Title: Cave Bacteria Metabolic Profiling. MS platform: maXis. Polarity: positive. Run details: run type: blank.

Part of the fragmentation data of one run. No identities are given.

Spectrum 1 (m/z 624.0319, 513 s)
  622.029|999
  540.004|129
  477.988|47

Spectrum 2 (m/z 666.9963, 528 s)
  622.027|999
  623.035|258
  540.013|111
  602.027|109
  393.970|88
  574.601|69
  389.160|67
  562.228|65
  352.938|63
  602.096|63

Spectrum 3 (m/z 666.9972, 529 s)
  622.026|999
  623.031|163
  540.009|114
  266.131|64
  469.093|59
  412.894|57
  429.183|55
  482.205|55
  271.125|54
  504.888|53

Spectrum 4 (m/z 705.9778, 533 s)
  644.010|999
  602.025|596
  645.014|290
  646.007|246
  705.982|229
  622.024|210
  296.957|203
  524.189|193
  514.166|162
  539.089|159

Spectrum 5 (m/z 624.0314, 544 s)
  622.029|999
  540.005|112
  477.987|48

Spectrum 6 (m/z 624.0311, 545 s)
  622.029|999
  540.005|115
  477.988|49
  558.014|44

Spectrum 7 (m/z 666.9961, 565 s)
  622.023|999
  623.025|226
  540.004|165
  477.989|137
  622.103|124
  602.019|116
  485.265|111
  359.245|105
  495.061|105
  114.086|96

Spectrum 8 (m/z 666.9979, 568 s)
  622.025|999
  623.029|535
  457.127|132
  410.872|122
  512.739|120
  212.127|115
  626.735|113
  404.075|111
  427.192|110
  494.760|108

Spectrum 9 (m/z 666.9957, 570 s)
  622.028|999
  623.036|565
  539.989|179
  504.923|143
  367.865|139
  101.072|137
  240.899|135
  155.081|134
  486.080|132
  540.035|132

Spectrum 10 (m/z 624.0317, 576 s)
  622.029|999
  540.004|109
  477.988|44

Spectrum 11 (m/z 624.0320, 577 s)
  622.029|999
  540.005|113
  477.988|52

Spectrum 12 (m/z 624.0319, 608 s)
  622.029|999
  540.004|125
  477.988|56
  558.015|41

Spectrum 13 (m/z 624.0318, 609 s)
  622.029|999
  540.005|119
  477.989|50
  558.015|42

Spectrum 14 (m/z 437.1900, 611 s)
  437.195|999
  268.018|124
  399.275|119
  347.185|111
  164.928|106
  191.020|106
  315.816|106
  116.096|103
  227.860|101
  320.051|100

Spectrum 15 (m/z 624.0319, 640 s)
  622.028|999
  540.005|121
  477.988|53
  558.015|47

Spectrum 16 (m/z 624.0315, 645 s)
  622.028|999
  540.003|111
  477.988|46
  558.014|40

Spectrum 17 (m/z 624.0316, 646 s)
  622.028|999
  540.004|104
  477.987|44

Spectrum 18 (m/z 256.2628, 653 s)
  256.263|999
  214.110|172
  119.084|140
  219.215|124
  145.067|117
  155.091|117
  161.129|117
  121.101|116
  114.092|105
  102.094|103

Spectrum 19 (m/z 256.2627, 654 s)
  256.263|999
  144.136|143
  228.237|114
  201.080|104
  184.087|98
  254.198|98
  142.075|89
  211.084|88
  213.238|85
  130.124|84

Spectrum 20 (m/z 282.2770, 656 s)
  159.075|999
  173.093|900
  143.085|770
  197.134|706
  105.071|653
  131.086|639
  187.113|562
  150.023|540
  134.097|536
  135.118|536

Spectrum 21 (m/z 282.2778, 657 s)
  150.024|999
  149.131|946
  135.117|821
  143.085|821
  121.101|810
  149.096|721
  211.146|698
  185.130|668
  156.092|633
  243.170|597

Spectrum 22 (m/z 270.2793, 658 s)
  119.084|999
  270.280|942
  258.194|902
  97.066|674
  201.168|639
  228.148|622
  123.079|617
  163.112|605
  147.115|599
  129.067|588

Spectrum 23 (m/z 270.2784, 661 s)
  258.195|999
  270.276|919
  201.164|718
  145.100|563
  119.085|491
  143.088|472
  171.116|448
  160.088|428
  189.130|428
  135.078|416

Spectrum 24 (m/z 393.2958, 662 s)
  149.023|999
  150.026|127
  393.295|65
  121.028|48
  322.250|44

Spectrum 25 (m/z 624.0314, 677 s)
  622.028|999
  540.005|116
  477.989|54
  558.016|54

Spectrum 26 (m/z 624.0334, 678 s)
  622.029|999
  540.005|154
  477.989|66
  558.015|42

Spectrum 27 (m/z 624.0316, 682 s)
  622.029|999
  540.006|116
  477.990|52
  393.969|41

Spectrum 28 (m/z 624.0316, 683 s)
  622.029|999
  540.005|123
  477.988|53
  558.015|48

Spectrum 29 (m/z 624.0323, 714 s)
  622.029|999
  540.005|124
  477.989|44
  558.016|42

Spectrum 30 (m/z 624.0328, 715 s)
  622.029|999
  540.004|129
  477.987|58
  558.015|43

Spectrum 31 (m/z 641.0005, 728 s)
  602.023|999
  155.125|576
  518.011|557
  452.942|544
  511.915|474
  523.966|474
  540.004|468
  618.012|455
  298.923|443
  407.106|443

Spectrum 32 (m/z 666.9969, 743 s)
  622.024|999
  540.005|299
  413.989|162
  519.994|145
  465.254|136
  618.348|133
  177.089|131
  383.265|131
  189.025|124
  579.481|124

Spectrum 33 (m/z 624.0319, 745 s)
  622.029|999
  540.005|126
  477.989|48
  558.015|46

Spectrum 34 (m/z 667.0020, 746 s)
  622.027|999
  623.032|243
  602.025|151
  477.988|135
  143.117|123
  248.990|108
  424.210|104
  540.006|104
  434.681|102
  91.054|101

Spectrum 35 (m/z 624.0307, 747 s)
  622.029|999
  540.005|125
  477.988|46

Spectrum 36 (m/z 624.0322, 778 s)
  622.029|999
  540.005|119
  477.988|50

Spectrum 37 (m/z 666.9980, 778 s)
  622.027|999
  623.030|301
  540.006|129
  477.986|96
  541.005|84
  603.026|82
  519.997|78
  179.177|72
  355.066|71
  339.194|70

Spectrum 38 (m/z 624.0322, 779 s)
  622.029|999
  540.004|131
  477.988|53

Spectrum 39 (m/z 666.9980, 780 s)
  622.028|999
  540.001|233
  623.031|174
  602.024|126
  455.985|83
  603.154|82
  539.254|77
  105.988|75
  309.948|67
  476.009|66

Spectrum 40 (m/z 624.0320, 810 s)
  622.029|999
  540.005|110
  477.988|49

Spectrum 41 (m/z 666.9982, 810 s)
  622.026|999
  540.005|191
  241.130|145
  558.022|143
  623.030|134
  374.094|130
  578.314|125
  206.137|123
  237.140|119
  509.359|119

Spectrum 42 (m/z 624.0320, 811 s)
  622.029|999
  540.005|117
  477.987|47
  558.015|45

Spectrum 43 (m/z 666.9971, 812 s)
  622.026|999
  623.023|251
  272.121|187
  455.759|161
  540.000|151
  183.117|128
  372.071|126
  130.074|123
  342.195|123
  260.140|116

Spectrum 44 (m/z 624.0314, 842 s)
  622.029|999
  540.005|124
  477.988|53

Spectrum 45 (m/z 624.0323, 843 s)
  622.029|999
  540.005|108
  477.989|44

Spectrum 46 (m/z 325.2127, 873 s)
  325.214|999
  135.081|160
  323.195|154
  147.116|152
  175.985|152
  93.072|150
  150.143|145
  240.147|136
  163.144|132
  176.151|128

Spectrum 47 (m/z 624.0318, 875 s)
  622.029|999
  540.005|116
  477.989|45

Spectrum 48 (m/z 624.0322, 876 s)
  622.029|999
  540.004|122
  477.987|49
  558.015|42

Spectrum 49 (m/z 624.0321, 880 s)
  622.028|999
  540.005|124
  477.986|54
  558.015|44

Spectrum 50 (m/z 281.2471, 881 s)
  149.023|999
  150.029|239
  155.083|147
  147.117|146
  122.030|131
  135.116|126
  148.121|103
  173.101|101
  173.134|100
  133.130|89

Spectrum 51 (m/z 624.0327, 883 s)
  622.029|999
  540.005|122
  477.988|47

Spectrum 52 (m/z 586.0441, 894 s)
  558.013|999
  586.044|453
  559.015|281
  455.991|270
  475.995|194
  413.966|191
  226.916|178
  125.990|118
  185.078|118
  321.241|114

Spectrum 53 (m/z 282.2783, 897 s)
  150.028|999
  135.119|762
  149.022|677
  197.133|677
  187.112|673
  183.114|599
  121.101|563
  107.087|498
  131.086|474
  201.124|470

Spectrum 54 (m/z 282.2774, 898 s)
  243.176|999
  177.126|958
  134.098|941
  257.192|941
  145.102|916
  173.093|907
  135.115|891
  149.021|874
  240.270|858
  223.199|841

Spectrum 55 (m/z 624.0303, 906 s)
  622.029|999
  540.004|106
  477.988|46

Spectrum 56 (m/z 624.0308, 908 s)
  622.029|999
  540.004|113
  477.988|48

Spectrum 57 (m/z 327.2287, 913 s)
  327.228|999
  202.868|215
  233.899|195
  93.076|144
  191.103|135
  238.880|130
  126.968|124
  115.964|117
  215.890|114
  199.034|112

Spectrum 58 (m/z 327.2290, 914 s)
  327.229|999
  285.279|248
  217.888|173
  230.862|151
  194.016|144
  289.169|137
  192.877|128
  255.875|122
  116.989|120
  228.894|120

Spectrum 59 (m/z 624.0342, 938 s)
  622.029|999
  540.005|128
  477.990|45
  558.015|44
  393.970|40

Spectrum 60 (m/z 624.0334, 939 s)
  622.029|999
  540.005|131
  477.988|64
  558.016|56
  475.993|43
